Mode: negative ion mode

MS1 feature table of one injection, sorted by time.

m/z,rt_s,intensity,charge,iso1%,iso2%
429.799,845,1.2e1,-,-,-
113.921,845,1.1e1,-,-,-
224.827,845,8.1e0,-,-,-
178.878,845,7.9e0,-,-,-
144.921,846,2.0e1,-,-,-
145.896,846,1.4e1,-,-,-
160.926,846,9.1e0,-,-,-
270.776,846,8.1e0,-,-,-
240.856,848,2.2e1,-,-,-
144.884,848,1.8e1,-,-,-
160.931,848,1.7e1,-,-,-
713.173,848,1.3e1,-,-,-
238.859,848,1.2e1,-,-,-
300.862,848,6.1e0,-,-,-
216.849,849,1.1e1,-,-,-
304.777,849,8.1e0,-,-,-
299.773,849,8.1e0,-,-,-
134.889,850,1.9e1,-,-,-
531.725,850,9.7e0,-,-,-
242.812,850,6.1e0,-,-,-
102.931,851,2.9e1,-,-,-
145.965,851,6.1e0,-,-,-
143.895,852,1.6e1,-,-,-
262.813,852,1.5e1,-,-,-
158.887,853,2.8e1,-,-,-
163.885,853,1.2e1,-,-,-
187.876,853,1.0e1,-,-,-
138.887,854,7.3e0,-,-,-
144.915,855,2.7e1,-,-,-
101.961,855,1.3e1,-,-,-
180.933,855,1.3e1,-,-,-
713.136,855,7.2e0,-,-,-
344.848,856,1.6e1,-,-,-
199.842,856,1.2e1,-,-,-
714.153,856,8.8e0,-,-,-
340.855,857,2.2e1,-,-,-
101.965,857,1.4e1,-,-,-
181.886,857,6.1e0,-,-,-
202.889,858,2.9e1,-,-,-
485.267,858,2.8e1,-,-,-
198.893,858,1.9e1,-,-,-
176.859,859,1.4e1,-,-,-
258.812,859,1.0e1,-,-,-
189.844,860,8.1e0,-,-,-
119.916,860,5.1e0,-,-,-
174.891,861,1.4e1,-,-,-
246.851,862,1.8e1,-,-,-
302.777,862,6.1e0,-,-,-
713.157,863,1.8e1,-,-,-
346.814,863,1.1e1,-,-,-
143.892,865,1.3e1,-,-,-
243.847,865,1.0e1,-,-,-
240.860,867,2.0e1,-,-,-
167.970,867,7.4e0,-,-,-
182.928,868,1.1e1,-,-,-
114.933,868,9.1e0,-,-,-
260.806,869,1.4e1,-,-,-
188.879,869,1.1e1,-,-,-
242.894,869,1.0e1,-,-,-
259.808,870,1.5e1,-,-,-
169.874,870,1.3e1,-,-,-
238.861,870,1.2e1,-,-,-
201.887,871,2.7e1,-,-,-
158.890,871,2.6e1,-,-,-
178.843,873,1.2e1,-,-,-
713.177,874,2.5e1,-,-,-
198.887,874,2.5e1,-,-,-
144.883,874,2.1e1,-,-,-
158.934,874,1.3e1,-,-,-
244.851,875,2.1e1,-,-,-
126.903,875,1.7e1,-,-,-
114.929,875,1.1e1,-,-,-
127.922,875,9.1e0,-,-,-
174.860,876,2.4e1,-,-,-
113.921,876,1.1e1,-,-,-
293.173,876,9.2e0,-,-,-
125.926,877,9.6e0,-,-,-
136.889,878,1.4e1,-,-,-
261.803,878,1.3e1,-,-,-
127.927,879,1.0e1,-,-,-
199.892,881,9.5e0,-,-,-
101.930,882,1.8e1,-,-,-
485.271,883,2.2e1,-,-,-
142.887,884,1.8e1,-,-,-
136.885,886,2.0e1,-,-,-
101.964,886,1.7e1,-,-,-
925.208,887,1.8e1,-,-,-
127.923,887,1.4e1,-,-,-
278.855,889,1.2e1,-,-,-
202.885,890,1.5e1,-,-,-
102.933,891,2.0e1,-,-,-
246.852,891,1.8e1,-,-,-
182.935,892,1.9e1,-,-,-
144.889,893,3.0e1,-,-,-
240.900,893,1.7e1,-,-,-
118.922,894,2.9e1,-,-,-
199.847,895,2.6e1,-,-,-
362.716,895,2.2e1,-,-,-
142.883,895,2.0e1,-,-,-
200.847,895,1.6e1,-,-,-
